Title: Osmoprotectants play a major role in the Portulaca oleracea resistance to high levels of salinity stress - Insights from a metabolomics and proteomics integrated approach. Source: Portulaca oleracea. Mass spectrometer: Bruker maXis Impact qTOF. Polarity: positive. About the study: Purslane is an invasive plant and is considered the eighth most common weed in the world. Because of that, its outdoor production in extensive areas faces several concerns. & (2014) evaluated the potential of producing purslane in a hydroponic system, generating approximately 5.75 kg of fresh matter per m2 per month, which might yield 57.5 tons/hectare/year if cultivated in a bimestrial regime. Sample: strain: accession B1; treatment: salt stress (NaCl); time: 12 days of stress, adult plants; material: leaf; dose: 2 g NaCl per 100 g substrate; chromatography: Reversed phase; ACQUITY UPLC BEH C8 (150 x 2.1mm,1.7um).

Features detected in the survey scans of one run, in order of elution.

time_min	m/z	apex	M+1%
14.04	531.849	1.5e3	-
14.04	481.495	1.1e3	-
14.04	797.575	9.4e2	-
14.04	685.585	8.4e2	-
14.04	700.505	7.7e2	-
14.04	758.216	7.5e2	-
14.04	913.655	9.8e2	-
14.04	523.860	8.1e2	-
14.05	954.677	1.1e3	-
14.05	306.892	9.2e2	-
14.05	369.349	8.6e2	-
14.05	1129.304	8.2e2	-
14.05	680.628	7.8e2	-
14.05	739.200	7.5e2	-
14.06	781.050	7.8e2	-
14.06	855.282	7.3e2	-
14.07	741.590	1.4e3	-
14.07	361.026	1.2e3	-
14.07	983.697	1.0e3	-
14.08	661.810	8.9e2	-
14.08	397.269	7.2e2	-
14.09	720.184	9.9e2	-
14.09	723.012	8.9e2	-
14.09	550.625	8.0e2	-
14.09	925.655	7.9e2	102
14.09	758.880	1.0e3	-
14.09	368.423	9.3e2	-
14.09	777.891	9.2e2	-
14.10	430.910	1.0e3	-
14.10	896.635	9.4e2	-
14.10	751.530	7.7e2	-
14.11	344.226	1.0e3	-
14.11	654.328	8.4e2	-
14.12	809.571	9.4e2	-
14.13	955.177	9.3e2	-
14.13	836.605	9.2e2	-
14.13	700.838	9.2e2	-
14.13	739.866	8.2e2	-
14.13	308.191	7.4e2	-
14.14	758.218	9.5e2	-
14.14	867.611	8.0e2	-
14.14	874.962	9.3e2	-
14.14	359.314	7.8e2	-
14.15	654.614	7.5e2	-
14.18	725.616	7.6e2	-
14.19	777.891	8.9e2	100
14.19	913.657	7.4e2	-
14.19	377.325	9.0e2	-
14.19	431.240	8.0e2	-
14.20	855.616	8.3e2	-
14.20	523.859	8.0e2	-
14.22	486.303	8.8e2	-
14.23	300.894	9.1e2	-
14.24	550.626	8.1e2	-
14.24	1521.960	8.1e2	-
14.25	654.328	8.1e2	-
14.26	461.360	1.2e3	-
14.26	836.269	1.0e3	-
14.26	433.330	9.8e2	-
14.26	531.849	9.2e2	-
14.27	778.562	8.6e2	-
14.28	664.456	1.2e3	-
14.28	816.920	9.0e2	-
14.28	661.810	8.7e2	-
14.28	522.595	7.7e2	-
14.29	470.329	1.2e3	-
14.29	719.850	1.1e3	-
14.29	642.462	1.1e3	-
14.29	867.616	7.8e2	-
14.29	810.073	7.5e2	-
14.29	720.661	8.3e2	-
14.31	739.198	1.1e3	-
14.31	424.893	8.3e2	-
14.31	983.698	8.2e2	104
14.32	468.386	1.1e3	-
14.32	954.677	9.2e2	97
14.32	925.655	9.1e2	-
14.32	1012.718	9.0e2	82
14.32	797.240	8.8e2	-
14.34	681.487	8.2e2	-
14.34	523.862	7.7e2	-
14.34	722.510	9.3e2	-
14.34	751.531	9.0e2	-
14.34	423.396	8.3e2	-
14.34	758.216	7.7e2	-
14.35	378.898	1.1e3	-
14.35	587.355	1.1e3	-
14.35	778.226	7.7e2	-
14.36	1042.239	1.1e3	-
14.36	926.158	8.8e2	-
14.36	297.240	8.2e2	-
14.37	306.893	8.6e2	-
14.37	874.962	8.1e2	-
14.37	300.927	7.4e2	-
14.37	458.257	7.4e2	-
14.38	759.216	1.3e3	-
14.38	954.676	8.7e2	-
14.38	871.568	7.2e2	-
14.39	664.462	1.1e3	-
14.39	809.572	8.9e2	-
14.39	894.647	7.4e2	-
14.40	438.377	8.2e2	-
14.40	662.145	7.8e2	-
14.40	723.013	7.7e2	-
14.41	344.226	8.6e2	-
14.44	522.593	8.8e2	-
14.46	867.614	8.8e2	-
14.47	367.111	8.6e2	-
14.49	505.851	1.0e3	-
14.49	359.313	7.2e2	-
14.49	388.252	9.2e2	-
14.49	468.388	8.0e2	-
14.50	700.504	7.9e2	-
14.51	664.459	9.4e2	-
14.51	809.574	8.2e2	-
14.51	654.329	8.2e2	-
14.52	523.861	8.1e2	-
14.53	780.703	9.5e2	-
14.53	816.921	1.1e3	-
14.53	874.693	1.0e3	-
14.53	369.350	9.8e2	-
14.53	429.371	8.6e2	-
14.53	430.909	8.5e2	-
14.54	306.892	1.1e3	-
14.54	1394.193	1.1e3	-
14.54	433.329	8.5e2	-
14.54	855.616	7.9e2	-
14.55	1009.835	1.3e3	-
14.55	308.191	8.8e2	-
14.56	778.228	1.0e3	-
14.56	1042.245	9.4e2	-
14.56	838.594	8.8e2	-
14.57	896.634	9.6e2	-
14.57	677.619	9.5e2	-
14.58	917.683	1.3e3	45
14.58	780.552	1.2e3	-
14.58	894.312	1.1e3	-
14.58	901.713	8.1e2	-
14.58	868.115	9.8e2	-
14.59	839.095	9.0e2	-
14.59	522.595	8.4e2	-
14.59	700.838	8.3e2	-
14.60	720.521	7.4e2	-
14.61	535.541	9.7e2	-
14.61	954.679	9.0e2	-
14.62	491.835	1.1e3	-
14.62	1371.260	7.9e2	-
14.63	470.330	9.2e2	-
14.63	410.384	8.1e2	-
14.63	797.909	7.4e2	-
14.63	1392.189	1.3e3	-
14.63	719.850	9.3e2	109
14.63	739.866	8.6e2	-
14.63	361.025	8.4e2	-
14.63	433.327	8.2e2	-
14.63	836.603	7.3e2	-
14.64	751.532	9.6e2	-
14.66	758.546	9.3e2	-
14.66	697.656	9.0e2	-
14.66	984.197	7.5e2	-
14.66	406.328	7.3e2	-
14.67	1377.218	1.1e3	-
14.67	777.892	1.0e3	-
14.67	300.893	8.4e2	-
14.68	925.656	7.8e2	-
14.70	444.373	9.8e2	-
14.70	955.178	9.0e2	-
14.70	781.052	8.0e2	-
14.71	664.463	1.1e3	-
14.71	1010.841	9.2e2	-
14.72	1376.213	9.9e2	-
14.72	1245.990	9.2e2	-
14.72	856.730	7.3e2	-
14.73	954.678	9.4e2	-
14.73	523.861	8.2e2	-
14.73	797.239	7.6e2	-
14.73	1042.240	8.1e2	-
14.73	509.525	7.5e2	-
14.74	642.799	8.8e2	-
14.74	816.920	7.8e2	-
14.75	369.349	9.8e2	-
14.76	836.269	9.3e2	-
14.76	867.613	9.1e2	-
14.76	344.226	8.1e2	-
14.77	1041.741	7.4e2	-
14.77	410.383	7.3e2	-
14.78	739.533	1.1e3	-
14.78	509.525	7.5e2	-
14.79	367.111	1.5e3	-
14.79	913.658	9.2e2	-
14.81	835.932	7.7e2	-
14.82	926.158	9.0e2	-
14.82	984.197	8.4e2	-
14.82	378.898	8.1e2	-
14.83	308.192	8.3e2	-
14.83	719.854	8.2e2	-
14.83	661.810	7.3e2	-
14.83	535.542	1.3e3	-
14.83	681.488	9.4e2	-
14.83	874.963	8.0e2	-
14.84	894.313	9.6e2	-
14.84	1261.965	7.2e2	100
14.85	368.423	7.9e2	-
14.85	642.466	7.7e2	-
14.86	777.893	8.0e2	-
14.86	816.921	7.4e2	-
14.87	897.137	1.1e3	-
14.87	722.510	9.1e2	-
14.87	341.304	8.2e2	-
14.87	479.236	8.0e2	-
14.87	1012.719	7.9e2	-
14.88	955.180	8.2e2	-
14.89	361.026	1.1e3	-
14.90	778.564	8.0e2	-
14.90	430.911	7.6e2	-
14.91	388.252	8.1e2	-
14.92	297.240	8.0e2	-
14.92	290.181	7.8e2	-
14.93	441.296	1.2e3	-
14.93	907.847	1.1e3	-
14.93	550.626	7.9e2	-
14.94	758.879	1.2e3	-
14.94	491.835	1.1e3	-
14.94	424.894	9.4e2	-
14.94	855.616	9.0e2	-
14.95	867.614	8.5e2	-
14.95	1245.991	7.9e2	-
14.96	838.593	8.8e2	121
14.96	1012.717	7.4e2	-
14.97	638.677	1.2e3	-
14.97	700.838	9.6e2	-
14.98	836.268	9.5e2	-
14.98	470.330	8.2e2	-
14.98	874.964	7.8e2	-
14.98	729.590	7.7e2	-
14.98	844.734	8.6e2	-
14.98	377.323	7.4e2	-
14.99	356.907	1.1e3	-
14.99	306.892	1.1e3	-
14.99	526.428	7.4e2	-
15.00	906.842	1.5e3	-
15.00	896.636	9.4e2	-
15.00	927.772	9.3e2	-
15.00	925.656	8.3e2	-
15.00	378.898	7.5e2	-
15.01	420.317	8.1e2	-
15.01	720.187	8.0e2	-
15.02	523.860	1.1e3	-
15.02	300.894	1.1e3	-
15.03	739.533	1.2e3	75
15.03	700.505	9.4e2	-
15.03	723.012	7.3e2	-
15.03	777.891	1.0e3	-
15.03	719.852	1.0e3	-
15.03	982.873	9.7e2	-
15.03	797.906	8.7e2	-
15.03	1003.805	8.4e2	-
15.03	780.552	7.9e2	-
15.04	983.700	8.2e2	-
15.05	758.545	8.7e2	-
15.05	344.225	8.6e2	-
15.05	933.004	7.2e2	-
15.06	778.560	7.5e2	-
15.08	835.933	8.8e2	-
15.08	299.257	7.2e2	-
15.08	806.718	1.2e3	-
15.08	739.197	9.6e2	-
15.08	984.197	8.7e2	-
15.08	896.636	8.6e2	-
15.08	417.261	7.6e2	-
15.09	522.595	9.9e2	-
15.09	308.192	8.8e2	-
15.11	681.489	1.1e3	-
15.11	720.518	8.2e2	-
15.12	290.181	1.0e3	-
15.12	523.861	8.0e2	-
15.12	752.031	7.6e2	-
15.13	489.803	8.2e2	-
15.13	406.327	8.4e2	-
15.13	368.424	7.2e2	-
15.14	722.511	1.0e3	-
15.15	461.360	9.0e2	-
15.15	781.051	8.8e2	-
15.18	720.186	9.9e2	-
15.18	687.602	7.5e2	-
15.18	430.910	1.0e3	-
15.18	429.371	8.2e2	-
15.18	360.322	8.0e2	-
15.19	482.402	1.1e3	-
15.19	675.242	8.0e2	-
15.20	723.012	8.0e2	-
15.21	441.297	8.9e2	-
15.23	664.459	1.2e3	-
15.23	703.575	9.5e2	-
15.23	433.330	8.7e2	-
15.23	693.491	8.3e2	-
15.23	293.210	7.3e2	-
15.24	344.227	7.8e2	-
15.25	836.604	1.1e3	-
15.25	700.839	8.6e2	-
15.25	758.545	8.4e2	-
15.25	719.850	7.2e2	-
15.26	867.614	9.3e2	-
15.27	768.703	9.9e2	-
15.27	704.577	7.7e2	-
15.28	855.616	8.9e2	-
15.28	526.428	7.5e2	-
15.28	659.605	7.6e2	-
15.29	1042.239	1.1e3	-
15.29	797.574	1.1e3	-
15.29	397.268	8.1e2	-
15.29	601.527	7.6e2	-
15.30	778.227	9.9e2	99
15.31	301.139	1.4e3	-
15.31	687.602	1.1e3	-
15.31	639.679	8.2e2	-
15.31	894.309	7.6e2	-
15.31	913.993	7.2e2	-
15.32	664.463	8.2e2	-
15.33	729.590	1.1e3	-
15.33	954.679	1.1e3	-
15.33	1100.280	8.0e2	-
15.33	836.268	8.7e2	-
15.34	549.557	8.9e2	-
15.34	838.593	8.4e2	-
15.35	621.651	1.2e3	-
15.35	925.655	9.4e2	-
15.35	361.026	9.4e2	-
15.35	438.376	8.5e2	-
15.35	512.412	7.5e2	-
15.35	550.625	7.4e2	-
15.36	505.851	9.6e2	-
15.36	368.425	7.4e2	-
15.37	302.303	1.1e3	-
15.37	809.573	1.0e3	-
15.37	780.551	9.8e2	-
15.37	1012.716	8.2e2	-
15.37	777.893	7.9e2	-
15.38	778.562	8.3e2	-
15.39	522.594	9.1e2	-
15.39	933.006	7.6e2	-
15.40	720.184	9.8e2	-
15.40	388.251	8.5e2	-
15.40	701.606	7.4e2	-
15.41	877.710	9.9e2	-
15.42	832.737	9.0e2	-
15.42	816.921	8.3e2	-
15.42	1013.220	7.4e2	-
15.43	344.226	8.6e2	-
15.43	797.909	9.9e2	-
15.43	300.896	8.6e2	-
15.44	461.360	1.3e3	-
15.46	795.720	9.8e2	-
15.46	920.699	7.8e2	-
15.47	797.790	9.3e2	-
15.47	758.215	7.4e2	-
15.47	926.156	7.3e2	-
15.48	722.511	8.9e2	-
15.50	867.614	8.2e2	-
15.51	896.635	1.1e3	-
15.52	682.645	1.0e3	-
15.52	816.587	8.3e2	-
15.53	797.911	8.2e2	-
15.53	512.412	7.5e2	-
15.53	868.116	7.4e2	-
15.54	815.646	1.0e3	-
15.54	295.224	7.4e2	-
15.56	290.181	8.7e2	-
15.57	781.052	8.8e2	-
15.58	806.718	9.7e2	-
15.58	549.558	8.4e2	-
15.58	816.647	8.2e2	-
15.58	687.602	7.9e2	-
15.58	693.489	1.0e3	-
15.58	482.402	9.4e2	-
15.58	700.838	8.7e2	-
15.59	367.111	1.2e3	-
15.59	1036.863	1.1e3	-
15.59	778.227	9.1e2	94
15.59	720.185	7.3e2	-
15.60	300.892	9.5e2	-
15.60	739.865	7.9e2	-
15.61	471.792	1.1e3	-
15.61	424.894	9.3e2	-
15.61	491.835	8.4e2	-
15.61	797.909	7.4e2	-
15.62	925.656	7.9e2	-
15.62	722.511	7.3e2	-
15.63	1037.865	1.2e3	-
15.63	429.370	8.6e2	-
15.63	796.784	1.3e3	-
15.63	664.459	9.8e2	-
15.63	535.541	9.0e2	-
15.65	780.551	1.1e3	-
15.65	839.094	9.9e2	59
15.65	659.609	8.9e2	-
15.65	361.025	8.5e2	-
15.65	818.718	8.2e2	-
15.65	983.698	7.6e2	-
15.66	932.857	1.5e3	-
